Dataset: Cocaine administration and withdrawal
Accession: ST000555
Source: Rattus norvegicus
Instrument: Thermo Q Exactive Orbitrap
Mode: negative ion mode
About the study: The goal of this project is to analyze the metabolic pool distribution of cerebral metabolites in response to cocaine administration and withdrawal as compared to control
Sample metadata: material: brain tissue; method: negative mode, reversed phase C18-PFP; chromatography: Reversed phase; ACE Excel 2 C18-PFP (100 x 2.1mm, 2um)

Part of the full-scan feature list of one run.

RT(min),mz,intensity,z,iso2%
0.70,97.0,9.4e3,-,-
0.70,693.9,5.7e3,-,-
0.70,380.1,5.6e3,-,-
0.71,688.9,3.0e4,-,-
0.71,197.0,8.8e3,-,-
0.71,812.0,6.9e3,-,-
0.71,725.0,6.5e3,-,-
0.72,708.1,3.0e4,-,-
0.72,845.7,1.3e4,-,-
0.72,698.2,6.9e3,-,-
0.73,670.7,2.7e4,-,-
0.73,877.0,1.6e4,-,-
0.73,948.8,1.3e4,-,-
0.73,523.1,1.2e4,-,-
0.73,781.0,1.2e4,-,-
0.73,176.1,1.1e4,-,-
0.73,605.1,8.5e3,-,-
0.73,772.3,8.0e3,-,-
0.73,650.2,7.4e3,-,-
0.73,490.9,7.0e3,-,-
0.74,424.9,3.4e4,1,-
0.74,708.8,2.6e4,1,-
0.74,682.5,2.4e4,-,-
0.74,308.9,2.2e4,1,-
0.74,528.1,1.5e4,-,-
0.74,412.1,1.4e4,-,-
0.74,940.7,1.3e4,1,-
0.74,696.1,8.3e3,-,-
0.74,632.2,7.7e3,-,-
0.74,726.1,7.7e3,-,-
0.74,327.0,7.7e3,-,-
0.74,432.3,6.7e3,-,-
0.74,935.2,6.3e3,1,-
0.74,864.0,5.6e3,1,-
0.75,386.9,3.5e4,-,-
0.75,702.1,2.7e4,1,-
0.75,869.9,2.5e4,-,-
0.75,960.0,2.4e4,-,-
0.75,280.9,2.3e4,-,-
0.75,618.0,2.1e4,1,-
0.75,434.8,1.8e4,-,-
0.75,818.2,1.8e4,1,-
0.75,313.2,1.3e4,-,-
0.75,973.2,1.2e4,1,-
0.75,872.0,9.8e3,1,-
0.75,541.1,8.9e3,-,-
0.75,987.3,7.6e3,-,-
0.75,476.0,6.8e3,-,-
0.75,355.2,2.9e4,-,-
0.75,456.0,2.6e4,1,-
0.75,992.2,2.0e4,1,-
0.75,608.9,2.0e4,1,-
0.75,207.3,1.8e4,-,-
0.75,697.2,1.5e4,-,-
0.75,785.2,1.2e4,-,-
0.75,721.0,1.1e4,1,-
0.75,529.1,1.1e4,-,-
0.75,800.2,1.0e4,-,-
0.75,806.7,7.6e3,-,-
0.75,206.1,7.4e3,-,-
0.75,728.1,7.4e3,1,-
0.75,401.2,7.3e3,-,-
0.75,320.0,6.5e3,-,-
0.75,962.0,6.5e3,-,-
0.75,291.1,6.3e3,-,-
0.75,471.2,5.7e3,-,-
0.75,558.0,5.7e3,-,-
0.76,283.2,1.3e4,-,-
0.76,561.8,8.1e3,-,-
0.77,845.0,1.7e4,-,-
0.77,220.0,8.6e3,-,-
0.77,163.2,8.1e3,-,-
0.77,450.2,7.8e3,-,-
0.77,484.5,7.8e3,-,-
0.77,605.9,2.5e4,1,-
0.77,233.2,1.4e4,-,-
0.77,485.0,1.1e4,1,-
0.77,538.2,1.0e4,-,-
0.77,380.0,6.9e3,-,-
0.78,225.1,2.8e4,1,-
0.79,144.1,2.7e4,-,-
0.79,365.1,1.6e4,-,-
0.80,188.1,2.8e4,-,-
0.80,242.2,9.6e3,-,-
0.80,527.0,8.2e3,-,-
0.80,648.0,7.9e3,-,-
0.80,420.0,6.6e3,-,-
0.80,215.1,6.0e3,-,-
0.80,160.1,3.3e4,-,-
0.80,414.0,2.3e4,1,-
0.80,196.1,2.0e4,-,-
0.80,278.2,1.6e4,-,-
0.80,372.1,1.4e4,-,-
0.80,442.1,1.3e4,-,-
0.80,469.2,1.2e4,-,-
0.80,443.0,1.1e4,-,-
0.80,532.0,9.7e3,1,-
0.80,274.2,8.5e3,-,-
0.80,706.1,7.5e3,-,-
0.80,421.0,7.2e3,-,-
